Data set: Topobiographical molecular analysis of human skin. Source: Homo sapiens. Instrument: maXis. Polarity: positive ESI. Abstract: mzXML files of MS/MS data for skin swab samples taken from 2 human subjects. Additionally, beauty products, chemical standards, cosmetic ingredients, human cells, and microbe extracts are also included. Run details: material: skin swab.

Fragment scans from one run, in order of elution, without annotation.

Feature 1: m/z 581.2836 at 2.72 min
  peak_mz      Int.
 110.0685        42
 129.1171        57
 134.0867        48
 231.0961        46
 245.1408        50
 265.1359        60
 267.1559        96
 290.0742        46
 300.1322        44
 337.1031        85
 338.1076       177
 342.1446        44
 365.1367       999
 366.1384       152
 418.1594       119
 465.2470        53
 521.7669        50
 527.3157        60
 535.1168        46
 560.9419        51
 579.1782        55
 579.2814        53

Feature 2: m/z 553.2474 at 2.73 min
  peak_mz      Int.
 120.0773        62
 129.1103        78
 169.0552        78
 185.0457        62
 205.0962        67
 209.0731        73
 213.0533        65
 255.0846       130
 270.1488        67
 278.1347        62
 303.1294        67
 330.1632        81
 337.1053       999
 338.1037       232
 365.1314       124
 391.1943        62
 402.2106        67
 425.9075        65
 437.2699        65
 548.3187        62
 551.2510        78
 551.2883        62

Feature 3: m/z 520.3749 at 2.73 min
  peak_mz      Int.
 133.0864       193
 134.0900        23
 175.0975        31
 177.1124       205
 178.1150        42
 219.0999        27
 221.1373        98
 265.1667        53
 283.1795        25
 309.1902        52
 327.2011        20
 353.2160        41
 415.2552        39
 459.2814        37
 485.2915        21
 503.3065       999
 504.3082       287
 505.3124        51

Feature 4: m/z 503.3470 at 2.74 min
  peak_mz      Int.
 131.0719       134
 133.0866       999
 137.0638        57
 175.0907        88
 177.1130       673
 178.1153       104
 207.0639        63
 220.1282        95
 221.1407       276
 223.1572       102
 239.1483        68
 243.1547        59
 265.1668       184
 266.1736        97
 283.1758        82
 301.1458        57
 309.1891       256
 337.1065        79
 351.1470        59
 353.2168       111
 393.1276        59
 415.2550       106

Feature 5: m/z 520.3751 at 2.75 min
  peak_mz      Int.
 111.0805        73
 133.0857       241
 177.1107       104
 178.1142        77
 207.0673        89
 217.0683        82
 219.1039       125
 221.1395       114
 265.1614        79
 279.1389        61
 281.1455        89
 283.1482        82
 305.0955        64
 305.1407        59
 307.1548        82
 353.0685        59
 353.2251       164
 386.1578        59
 484.5746        59
 503.3083       999
 504.3091       232
 517.5840        59

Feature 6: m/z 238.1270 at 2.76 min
  peak_mz      Int.
  95.0483        42
 103.0549       146
 105.0362        47
 107.0478        68
 118.0652        40
 120.0812       999
 121.0844       160
 128.0463        68
 131.0478        45
 132.0137        38
 146.0925        63
 165.0876        45
 166.0854       356
 171.1817        38
 179.1091        42
 192.1017       761
 193.1070       120
 203.0430        47
 214.1576        50
 219.0647        40
 220.1053        97
 223.1457        40

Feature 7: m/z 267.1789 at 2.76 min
  peak_mz      Int.
  95.0851       671
 111.0814       373
 117.0682       313
 126.1032       373
 127.0718       343
 139.0354       373
 141.0754       328
 141.0919       596
 145.0562       373
 155.0548       343
 155.1093       432
 167.0807       760
 167.1086       313
 169.0605       313
 202.0215       418
 207.0647       581
 219.1442       343
 223.1115       328
 240.1014       373
 249.1155       447
 265.1018       909
 265.1413       999

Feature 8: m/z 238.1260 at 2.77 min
  peak_mz      Int.
  93.0546       119
  93.0680       124
 103.0533       471
 104.0580       176
 119.0881       150
 120.0815       999
 131.0858       109
 138.9627       114
 141.0258       119
 141.0943       124
 151.0383       119
 155.1117       119
 158.0696       119
 163.0731       109
 164.0801       114
 166.0854       549
 191.0739       114
 192.1014       963
 193.1328       114
 219.1000       171
 223.1324       135
 228.1197       114

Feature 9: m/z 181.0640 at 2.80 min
  peak_mz      Int.
  95.0133       392
  95.9711       392
  97.0630       428
 102.9233       375
 108.0207       785
 109.0675       375
 110.0342       785
 115.0547       392
 121.0641       375
 123.0059       767
 123.0431       428
 135.0716       517
 137.0204       589
 138.0365       446
 147.0479       428
 151.0724       410
 151.1146       428
 153.0543       999
 161.9958       500
 162.0616       571
 162.1097       410
 171.0629       642

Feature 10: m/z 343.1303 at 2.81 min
  peak_mz      Int.
  97.0271        23
 105.0327       129
 106.0362        22
 108.0193        24
 125.0239        23
 127.0386        34
 138.0314        21
 140.0454        45
 145.0493        28
 155.0706        39
 163.0759       347
 164.0780        45
 181.0501       999
 182.0536        99
 183.0550        23
 199.0600       121
 283.0857        29
 297.1903        31
 325.0916       167
 326.0945        24

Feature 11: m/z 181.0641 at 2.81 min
  peak_mz      Int.
  93.0699       134
  95.0114       223
  95.0870       134
  97.9692       140
 107.0483       159
 108.0199       254
 110.0365       254
 111.0414       146
 122.9130       178
 123.0076       280
 123.0453       191
 124.0109       134
 124.0508       140
 126.0607       153
 134.0315       140
 139.0775       134
 147.0503       146
 149.0170       134
 153.0544       999
 165.8675       159
 171.0649       426
 172.1089       140

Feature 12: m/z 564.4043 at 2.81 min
  peak_mz      Int.
 133.0855       178
 177.1104       170
 181.0501        31
 182.0531        45
 221.1396        80
 249.1172        31
 265.1602        43
 283.1787        32
 291.0468        40
 307.1486        40
 309.1906        88
 327.1992        56
 337.1018        91
 365.1370        43
 397.2417        84
 441.2630        51
 459.2889        51
 503.3045        84
 547.3317       999
 548.3351       232
 549.3408        48
 561.1477        37

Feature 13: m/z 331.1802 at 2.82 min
  peak_mz      Int.
 105.0313       215
 135.1155       146
 146.0347       111
 149.0606       999
 150.0608       201
 151.0352       104
 151.0728       225
 163.0756       139
 167.0706       101
 181.0566       160
 209.0587       111
 237.0916       114
 253.1218       121
 255.1044       194
 277.0614       104
 277.1190       101
 281.1162       121
 285.1089       128
 287.1291       305
 295.1339       125
 313.1336       128
 314.1514       128

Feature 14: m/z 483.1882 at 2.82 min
  peak_mz      Int.
 115.0526        59
 137.0590        87
 140.0480       129
 153.0544        96
 171.0665        52
 181.0509       999
 182.0528        92
 199.0583        58
 231.0657       129
 236.1344        41
 241.0709        55
 249.0735        68
 265.1463        53
 283.0734        65
 283.1540        49
 284.0848        62
 313.0954        44
 314.1137        61
 325.0850        92
 343.0992        80
 408.2017        43
 471.2510        50

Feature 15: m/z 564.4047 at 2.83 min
  peak_mz      Int.
 133.0862       333
 134.0916        32
 177.1115       277
 221.1391       104
 249.1074        41
 265.1644        73
 283.1718        32
 309.1915        78
 327.1992        37
 337.1074        31
 347.1497        33
 353.2166        93
 365.1346        45
 397.2433        50
 459.2789        48
 503.3030        49
 504.3064        40
 529.3109        33
 547.3339       999
 548.3336       358
 549.3409        81
 550.3391        30

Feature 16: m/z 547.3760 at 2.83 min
  peak_mz      Int.
 131.0691       136
 133.0855       999
 134.0900       155
 151.0412        80
 175.0973       129
 177.1124       803
 178.1149        95
 219.1273        90
 221.1356       403
 222.1378        87
 239.1473       160
 265.1641       148
 309.1915       184
 327.2018        73
 337.1068       284
 353.2170       104
 397.2475       148
 441.2721        90
 459.2898        78
 460.2887        82
 504.3053        82
 529.3151        78

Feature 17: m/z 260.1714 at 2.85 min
  peak_mz      Int.
  97.0630       176
 125.0953       343
 135.0971       176
 139.1104       198
 145.0490       221
 152.0344       160
 155.0473       244
 160.0623       343
 167.1033       191
 171.0986       328
 179.0665       176
 179.1436       236
 188.0570       999
 189.1104       244
 195.0824       198
 198.0930       176
 207.1395       252
 214.0878       176
 227.1292       328
 230.1240       183
 245.1336       473
 256.7450       168

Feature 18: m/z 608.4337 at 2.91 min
  peak_mz      Int.
 133.0877       166
 153.0608        76
 177.1091       237
 219.1189        78
 221.1399       129
 265.1643       161
 267.1546       446
 268.1669       154
 298.1585        81
 309.1912       101
 365.1373        98
 397.2394        81
 439.6722        76
 441.2525       103
 485.2881        76
 543.3004        76
 591.3555       999
 592.3603       325
 593.3585        88
 605.6702       129
 606.0035       182
 606.3459       113

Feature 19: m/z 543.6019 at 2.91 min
  peak_mz      Int.
 121.0664       117
 129.1024       342
 133.0674        96
 137.0615       582
 163.0730       253
 181.0499       154
 185.1161       151
 186.1241       123
 201.1230       198
 229.1316       123
 295.1302       269
 299.2146       107
 303.1939        94
 327.1574       537
 328.1636       271
 345.1700       999
 346.1757       334
 363.1823       365
 390.2324       102
 519.2809       112
 525.2277       123
 539.6152        91

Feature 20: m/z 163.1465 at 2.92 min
  peak_mz      Int.
  89.0565        56
 100.9881        68
 101.0972       202
 105.0324       502
 106.0353        59
 107.0712       999
 108.0742        71
 109.0986        74
 117.0721        65
 117.9884        71
 118.0381        56
 119.0035        74
 128.0604       137
 130.0722        56
 131.0605        65
 135.0808        65
 137.0987        74
 139.0541        77
 142.0665       128
 145.0230       125
 149.0704        62
 151.0709       122

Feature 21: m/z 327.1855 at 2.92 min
  peak_mz      Int.
  91.0523       155
  94.0399       139
 103.0539       366
 105.0683       313
 107.0702       300
 122.0367       211
 131.0472       201
 133.0650       336
 137.0596       939
 138.0629       208
 151.0749       386
 163.0747       999
 163.1337       587
 164.0777       376
 177.0942       132
 203.1065       175
 219.0860       158
 263.1078       204
 285.2804       145
 295.1314       759
 296.1375       257
 325.1982       224

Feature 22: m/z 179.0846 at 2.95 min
  peak_mz      Int.
 101.0928       163
 105.0705        84
 107.0480        84
 107.0710       426
 108.0733        87
 118.0395       220
 119.0469       380
 123.0453       144
 133.0626       209
 136.0480       160
 145.1159       114
 146.0358        91
 147.0444       840
 148.0488       255
 160.0556       103
 161.0615       999
 162.0622       274
 163.0628        95
 163.1327       593
 164.1323       106
 169.0630       103
 173.0099        95

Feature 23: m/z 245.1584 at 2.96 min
  peak_mz      Int.
  97.1015       225
 107.0856       361
 125.0955       999
 126.0992       162
 135.0801       192
 143.1092       129
 144.1094       109
 145.0944       136
 153.0913       155
 158.9951       146
 171.1021       910
 172.1034       132
 183.1009       116
 185.1119       142
 189.1116       843
 201.0759       109
 202.0779       106
 204.0299       106
 207.0599       106
 219.0891       122
 227.1280       658
 228.1308       149

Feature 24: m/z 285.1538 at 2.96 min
  peak_mz      Int.
  95.0540       446
 109.1007       399
 114.0900       999
 121.1057       430
 131.0309       430
 131.1060       353
 135.0809       569
 137.0591       399
 139.0588       369
 184.0707       384
 191.0793       369
 191.1041       430
 205.0280       415
 205.1134       507
 209.1594       507
 219.0882       369
 242.1296       399
 247.2405       507
 251.1226       599
 264.0662       369
 278.1414       384
 283.1140       569

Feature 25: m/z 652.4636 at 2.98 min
  peak_mz      Int.
 117.0875        59
 131.0696        53
 133.0865       277
 134.0891        65
 175.0979        58
 177.1118       206
 221.1378       118
 265.1622        80
 285.1272        65
 307.1530        51
 309.1945        83
 337.1052       814
 338.1071       159
 339.1188        50
 353.2220       113
 397.2395       127
 441.2658        80
 553.6953        54
 634.3653        51
 635.3842       999
 636.3865       450
 637.3889        91

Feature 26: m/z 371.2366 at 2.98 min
  peak_mz      Int.
  91.0528       104
 107.0851       351
 115.0529       137
 117.0721       109
 121.0987        99
 122.0737        69
 133.1013       712
 134.1057       147
 135.0790       102
 137.0972       422
 149.1332       140
 150.0722        71
 163.1498       132
 173.1346       104
 191.1429       999
 192.1464       125
 209.1507       287
 237.1366        89
 326.1530       107
 337.6619       107
 348.1548       122
 369.2271       214

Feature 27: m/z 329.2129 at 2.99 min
  peak_mz      Int.
 105.0327       216
 133.0854       146
 144.0766       140
 149.0601       596
 166.0949       196
 203.0854       130
 219.0773       173
 223.0780       220
 237.0936       166
 241.0904       133
 247.1103       127
 254.1442       163
 291.1019       253
 293.1151       183
 294.1224       250
 309.1115       140
 309.1735       127
 311.1276       999
 312.1317       166
 315.1251       140
 318.1931       166
 318.6901       160

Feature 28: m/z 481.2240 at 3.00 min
  peak_mz      Int.
 122.0392       107
 137.0597       999
 138.0649       159
 179.0723       110
 194.0732       115
 207.0771        97
 209.0929       110
 221.0565       110
 222.0688       150
 225.0932        90
 249.0889        90
 267.1562       115
 271.0957        97
 285.1105       329
 286.1148       224
 297.1104       356
 298.1131       212
 299.1327        85
 315.1219       207
 345.1097       100
 421.1634       269
 433.1646       197

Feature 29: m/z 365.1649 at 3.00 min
  peak_mz      Int.
  75.0636       161
 121.0401       169
 131.0446       169
 148.0478       284
 152.0295       169
 163.0731       184
 168.0461       246
 192.0397       192
 203.0684       177
 209.1192       192
 217.1092       192
 218.1313       238
 236.1404       999
 243.0985       192
 252.0865       215
 255.0816       207
 261.1087       169
 271.1564       207
 328.2299       177
 346.0948       215
 347.1794       169
 363.1741       207

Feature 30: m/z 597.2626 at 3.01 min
  peak_mz      Int.
 129.1025       117
 145.0641       260
 147.0463       125
 167.0697       233
 173.0617       112
 181.0480        92
 190.0616       203
 191.0723       165
 205.0861       380
 206.0870       141
 217.0874       108
 235.0968       293
 263.1026        93
 265.1073       999
 266.1086       183
 365.1359       105
 383.1530        95
 401.1595       396
 541.3090        90
 542.3118        90
 594.3490       180
 595.3577       121

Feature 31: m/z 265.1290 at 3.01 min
  peak_mz      Int.
 102.0460        38
 115.0541       146
 117.0696        72
 127.0561        51
 128.0638        48
 145.0636       107
 147.0445        48
 155.0604        55
 156.0575        61
 173.0604       835
 174.0626        88
 190.0634       268
 191.0677        42
 203.0705       156
 205.0865       999
 206.0895       120
 209.1173       121
 217.0869       364
 218.0904        37
 235.0960        83
 247.0983        47
 249.1492        61

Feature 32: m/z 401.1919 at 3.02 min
  peak_mz      Int.
 128.0641       200
 156.0562       314
 167.0712       632
 185.1154       212
 189.0642       203
 205.0845       476
 208.0518       279
 217.0867       999
 219.1001       247
 236.0853       259
 239.0856       232
 247.0897       517
 272.1529       259
 299.0930       229
 319.0930       229
 330.1095       552
 331.1177       414
 351.1239       452
 352.1326       256
 371.1479       200
 383.1481       990
 384.1534       267

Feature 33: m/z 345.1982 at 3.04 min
  peak_mz      Int.
 103.0530       143
 105.0331       305
 115.0532        84
 122.0348       101
 123.0812        49
 131.0517        68
 137.0589       271
 146.0948        49
 151.0700        55
 162.0682       135
 163.0754       999
 164.0782       216
 177.0910       593
 181.0507        80
 185.1164        60
 195.1031       162
 221.1178        99
 299.1299        92
 301.1045        63
 309.2101        99
 328.1562        75
 343.1676       106

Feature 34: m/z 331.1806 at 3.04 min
  peak_mz      Int.
 105.0337       342
 122.0681        86
 128.0643       121
 129.0697       129
 137.0604       149
 143.0560        77
 149.0596       999
 150.0628       253
 151.0749       330
 189.0898       135
 193.0688       126
 196.0555        83
 221.0939       129
 227.1049       118
 235.0736       132
 238.1153        98
 253.1251       144
 255.1000       164
 287.1269       307
 288.1275        89
 295.2033        95
 313.1451       144

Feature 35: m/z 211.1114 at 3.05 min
  peak_mz      Int.
  99.0455       220
 105.0326       366
 125.0938       192
 133.1045       192
 136.0835       220
 137.0954       348
 149.0598       999
 149.1322       192
 150.1380       211
 151.1098       449
 159.0863       238
 163.1493       284
 165.0927       211
 165.1259       312
 167.0690       522
 171.0283       211
 171.0647       202
 175.1137       394
 193.0809       348
 199.0764       202
 202.0893       256
 209.1506       495

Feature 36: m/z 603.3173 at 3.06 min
  peak_mz      Int.
 171.0329        33
 191.0362        52
 197.0143        25
 207.0638        37
 209.0483       151
 210.0516        34
 227.0589       442
 228.0615        61
 229.0683        28
 245.0692       415
 246.0697        29
 261.0477        31
 261.1077        36
 263.0805       220
 264.0829        29
 365.1406        33
 415.1637       999
 416.1674       301
 417.1675        45
 433.1757        68
 496.2862        27
 569.2103        59

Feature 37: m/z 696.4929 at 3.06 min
  peak_mz      Int.
 133.0849       999
 245.0697       413
 258.0912       359
 315.1295       333
 321.1331       333
 325.1395       333
 353.1454       333
 353.1827       413
 367.1971       346
 374.2989       346
 375.8930       480
 381.1942       439
 393.6679       333
 409.2149       426
 481.1625       359
 507.1567       439
 509.2074       346
 511.2216       746
 557.6321       386
 617.0082       359
 663.3768       359
 679.4144       945

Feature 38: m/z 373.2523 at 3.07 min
  peak_mz      Int.
  95.0859        29
 107.0863        46
 109.1010       156
 119.0857        82
 121.1012        41
 123.0782        27
 133.1012        56
 135.1169       227
 136.1211        28
 137.0960        43
 175.1485       147
 179.0732        29
 180.0768        21
 193.1588       400
 194.1636        48
 211.1698       999
 212.1728       130

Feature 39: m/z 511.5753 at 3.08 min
  peak_mz      Int.
 129.1024       818
 143.1182       999
 144.1194       197
 147.1111       283
 171.1125       953
 172.1112       168
 186.1249       352
 187.1284       184
 201.1239       177
 204.1344       634
 227.0661       168
 228.1360       201
 229.1181       286
 243.1341       184
 299.2092       214
 303.2007       227
 390.2341       227
 413.7404       191
 499.2981       168
 506.7866       184
 508.9584       260
 509.2651       174

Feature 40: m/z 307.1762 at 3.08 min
  peak_mz      Int.
  97.0650       302
 100.9901       267
 103.0384       279
 117.0638       267
 124.0841       267
 134.9977       256
 135.0809       256
 142.9613       267
 171.0647       279
 171.1193       279
 177.0899       279
 187.0308       267
 189.1577       256
 208.1428       290
 220.9845       256
 228.0867       279
 242.0771       256
 246.0497       256
 254.1520       279
 275.0828       313
 282.1547       348
 305.1364       999

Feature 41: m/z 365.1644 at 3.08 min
  peak_mz      Int.
 121.0422       609
 138.0992       561
 144.0832       755
 163.0757       561
 208.1055       682
 221.1175       902
 243.1035       999
 281.1104       536
 282.1252       609
 303.1261       536
 306.2495       585
 311.0557       536
 311.1819       634
 313.1350       585
 317.1692       561
 327.2077       536
 331.1250       561
 336.0745       536
 356.1234       561
 362.7044       634
 363.1789       682
 363.2195       561

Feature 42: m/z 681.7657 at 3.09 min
  peak_mz      Int.
 129.0991        69
 143.1171        67
 186.1230        70
 204.1338        73
 214.1207        44
 229.1147        40
 257.1631        47
 307.1533        69
 324.1005        47
 327.2004        57
 337.1047       485
 338.1108       132
 339.1086        54
 365.1357       999
 366.1396       233
 367.1359        54
 395.1998        65
 415.1766        42
 519.2842       110
 526.3425        55
 632.3478        43
 675.2634        43

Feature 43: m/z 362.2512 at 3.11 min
  peak_mz      Int.
  95.0502        54
 105.0339       495
 107.0484        58
 109.1028        95
 133.0867       357
 146.0972        58
 155.0984       108
 163.0753       999
 164.0781       151
 167.0725        93
 169.0889        58
 177.1127       240
 199.1257       242
 221.1365       154
 243.1512        95
 244.0764        63
 285.1415        69
 300.1014        58
 309.1616        56
 327.2149        76
 343.1554       119
 360.2607        78

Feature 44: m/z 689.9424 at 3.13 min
  peak_mz      Int.
 129.1026       999
 171.1114       323
 177.0950       331
 181.0493       331
 228.1362       346
 229.1176       283
 245.0739       464
 270.1464       598
 271.0962       386
 286.1305       354
 307.1441       331
 347.1443       370
 351.1783       409
 357.1351       346
 365.1379       283
 366.1352       299
 526.3329       299
 625.0640       582
 687.8741       582
 688.0482       307
 688.1276       944
 688.3813       810

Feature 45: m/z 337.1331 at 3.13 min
  peak_mz      Int.
 105.0337       150
 123.0762       136
 123.0982       136
 127.0425       143
 149.0631       178
 151.0064       143
 152.0613       143
 170.1116       150
 171.1010       143
 190.9941       164
 192.1017       271
 201.0701       143
 210.0833       143
 225.1773       150
 249.1278       178
 251.1214       164
 253.1292       178
 266.8811       143
 295.0937       178
 326.9918       143
 331.0236       164
 335.1830       999

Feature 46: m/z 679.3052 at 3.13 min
  peak_mz      Int.
  95.0482        55
 133.0642        80
 136.0786        55
 171.1140        56
 181.0522        78
 187.1259        92
 201.1266        60
 242.1635        64
 337.1042       538
 338.1048        74
 339.1190        78
 365.1350       999
 366.1428       245
 367.1411        80
 367.2094        60
 370.1215        62
 397.1863        53
 518.6063        60
 574.3089        55
 619.5587        55
 629.3635        90
 677.6005        58

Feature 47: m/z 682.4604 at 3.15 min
  peak_mz      Int.
 101.0440       124
 103.0218       160
 132.0890        89
 135.0910        96
 147.0446       115
 235.0982       128
 273.1668       105
 323.1464       102
 327.2291        99
 337.1046       472
 337.1712       153
 338.1107       134
 365.1367       999
 366.1375       456
 367.1470       118
 367.2101       121
 408.7602        89
 412.5070        99
 574.1183       105
 629.3544       156
 630.3535       118
 630.5537        99

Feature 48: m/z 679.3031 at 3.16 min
  peak_mz      Int.
  91.0516        75
 131.0400        59
 147.0473       233
 151.0382        88
 186.1209        77
 187.0742       104
 187.1204        68
 214.0294        68
 221.1174        82
 305.1230        61
 337.1026       525
 338.1037       100
 339.1112       125
 343.1617        66
 351.1755        66
 363.1776        75
 365.1345       999
 365.2075        77
 366.1382       371
 514.6521        66
 629.3543        84
 632.6573        61

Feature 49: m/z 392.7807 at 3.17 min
  peak_mz      Int.
 120.0578        88
 133.0867       321
 177.1122       165
 199.1302       120
 210.0892        91
 210.1185       107
 221.1367       230
 232.1371        91
 243.1566       272
 261.1578       169
 265.1650       198
 276.1568        97
 313.1984        91
 348.6516        91
 362.2287       114
 371.2318       136
 377.2571        97
 384.2353       999
 384.7361       221
 386.2476        97
 391.1404       120
 391.2056       149

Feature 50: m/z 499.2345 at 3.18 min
  peak_mz      Int.
 107.0491       568
 135.0670       197
 151.0358       303
 181.0513       242
 207.1154       212
 220.0044       182
 229.0534       318
 236.0306       189
 258.0798       212
 265.0731       280
 297.1544       303
 299.1613       197
 337.1063       318
 358.0056       197
 385.0412       189
 409.1988       197
 415.6566       189
 476.2253       204
 496.1872       999
 496.6893       545
 497.1825       363
 497.6900       204

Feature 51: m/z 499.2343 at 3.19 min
  peak_mz      Int.
 136.9311       277
 138.0291       337
 181.0520       469
 205.0365       361
 223.0671       301
 225.0938       397
 271.0885       373
 311.0766       289
 325.1035       289
 337.1031       999
 338.1049       289
 358.1071       289
 385.1893       337
 420.2437       373
 427.2256       301
 437.2658       301
 476.2685       349
 481.2233       301
 485.2442       289
 496.1896       457
 497.1767       830
 497.2980       301

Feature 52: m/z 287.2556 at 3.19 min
  peak_mz      Int.
 107.0493        53
 123.0784        55
 125.0982        57
 152.0907        60
 155.1141        48
 157.0715        55
 166.1211        48
 177.0157        57
 184.1695       999
 185.1712       154
 185.9935        53
 187.0960        53
 198.1181        64
 201.0899        57
 201.1830        64
 204.0867        57
 223.0255        53
 228.0386        51
 233.1529        51
 247.0861        51
 251.1243        53
 285.1045        53

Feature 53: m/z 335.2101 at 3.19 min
  peak_mz      Int.
 105.0324       730
 106.0375       461
 128.0778       615
 145.1046       500
 149.0579       673
 150.0642       999
 153.0485       538
 159.0812       461
 166.0904       480
 231.1022       423
 239.1626       480
 246.9829       480
 253.0090       461
 257.0668       423
 257.1688       442
 280.2076       423
 281.0670       461
 283.0905       442
 287.1324       442
 289.2148       442
 305.1474       461
 333.2401       423

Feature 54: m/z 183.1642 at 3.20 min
  peak_mz      Int.
  97.9687       119
  98.9703        57
 107.0689        60
 119.0859        60
 121.0323        67
 123.0411        73
 123.0794        52
 125.0960        75
 143.0564        70
 151.0675        54
 153.0509        54
 155.0695        57
 156.1378       999
 157.0964        62
 157.1399       156
 160.1261        54
 163.1111        88
 165.0892        57
 181.0165        67
 181.0485       210
 181.0887        54
 181.1181        54

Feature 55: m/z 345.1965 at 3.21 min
  peak_mz      Int.
  94.0426        46
 105.0335       299
 107.0524        40
 117.0616        37
 122.0364        53
 123.0409        42
 126.0652        37
 137.0593       360
 147.1179        41
 149.0617        41
 161.0634        42
 163.0761       999
 164.0801       101
 181.0444        51
 185.1187        40
 194.9768        38
 219.0940        37
 251.2096        37
 293.1801        37
 295.1274        46
 311.1745        40
 325.0979        72

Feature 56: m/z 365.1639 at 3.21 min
  peak_mz      Int.
  98.9762       282
 133.0649       305
 137.0602       999
 141.0729       270
 149.0801       270
 163.0752       435
 167.0732       411
 185.1122       294
 193.1405       341
 243.1005       294
 250.0938       305
 258.0793       294
 267.0794       446
 269.2151       494
 278.1480       435
 290.7214       364
 305.1752       317
 323.1169       352
 326.2299       329
 327.2312       846
 362.1933       376
 363.1751       752

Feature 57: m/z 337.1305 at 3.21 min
  peak_mz      Int.
 105.0350       106
 120.9744        72
 122.0725        75
 151.0773        94
 160.9852       109
 161.0533        72
 171.9890        91
 172.0385        81
 183.0013        78
 189.1330        75
 194.0396        91
 215.0268        94
 230.0698       999
 231.0266        81
 234.0888        72
 238.0385        78
 250.0450        75
 267.0492       100
 285.0630       122
 295.0472       115
 331.1104        72
 335.1490        84

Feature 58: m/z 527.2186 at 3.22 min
  peak_mz      Int.
 110.0378        20
 125.0596        36
 140.0478        36
 153.0547       132
 154.0614        38
 181.0496       999
 182.0534       105
 184.0721        25
 185.0812       238
 199.0605        90
 207.1011        25
 275.0921        30
 283.0810        22
 325.0923        87
 326.0925        23
 343.1031       147
 344.1056        31

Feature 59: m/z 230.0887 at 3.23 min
  peak_mz      Int.
 100.9941        24
 105.0341       358
 106.0380        40
 117.0017        22
 149.0599       999
 150.0637       130
 160.9905        34
 179.0029        70
 197.0115        75
 207.0517        22
 211.0968       396
 212.0998       115
 213.0991        24
 215.0218        37

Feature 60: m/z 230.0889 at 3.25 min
  peak_mz      Int.
 100.9908        35
 101.0601        33
 105.0333       393
 106.0373       105
 116.9972        58
 123.0409        58
 149.0591       999
 150.0624       127
 157.0872        34
 160.9911        50
 163.0299        57
 179.0052        57
 186.0098        37
 196.0889        38
 197.0103        71
 198.0184        52
 205.0935        34
 207.0573        74
 210.0748        35
 211.0955       630
 212.1012       110
 215.0195       110

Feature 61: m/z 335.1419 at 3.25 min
  peak_mz      Int.
 105.0644       337
 125.0916       337
 135.1179       285
 149.0596       908
 151.0041       363
 151.0954       311
 160.9935       363
 165.0415       272
 178.9973       260
 183.0767       272
 230.0710       999
 249.0425       428
 250.1489       363
 255.1419       285
 261.1472       311
 267.0502       272
 289.1506       298
 295.2988       350
 299.1570       376
 308.2568       298
 315.2071       272
 333.1669       311

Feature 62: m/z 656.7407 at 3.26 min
  peak_mz      Int.
 110.0700       773
 126.0518       725
 129.0996       580
 132.1027       596
 181.0492       870
 187.1123       999
 231.1736       628
 285.1851       741
 289.1776       580
 298.1367       645
 310.1776       516
 313.0860       806
 325.1979       612
 343.0968       548
 343.2035       709
 371.1772       677
 485.2978       564
 499.1724       661
 540.3061       645
 612.6597       854
 648.3511       596
 653.1389       516

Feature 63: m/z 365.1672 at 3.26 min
  peak_mz      Int.
  99.0455       438
 121.0663       403
 143.0849       386
 145.0615       438
 153.0485       438
 164.0571       386
 166.1237       438
 173.0832       438
 182.0880       386
 197.1287       386
 204.1805       386
 212.0822       561
 213.0678       403
 249.1059       544
 295.0357       421
 307.1436       683
 309.1529       631
 310.1726       403
 320.0508       403
 329.1597       438
 329.2124       403
 363.1796       999
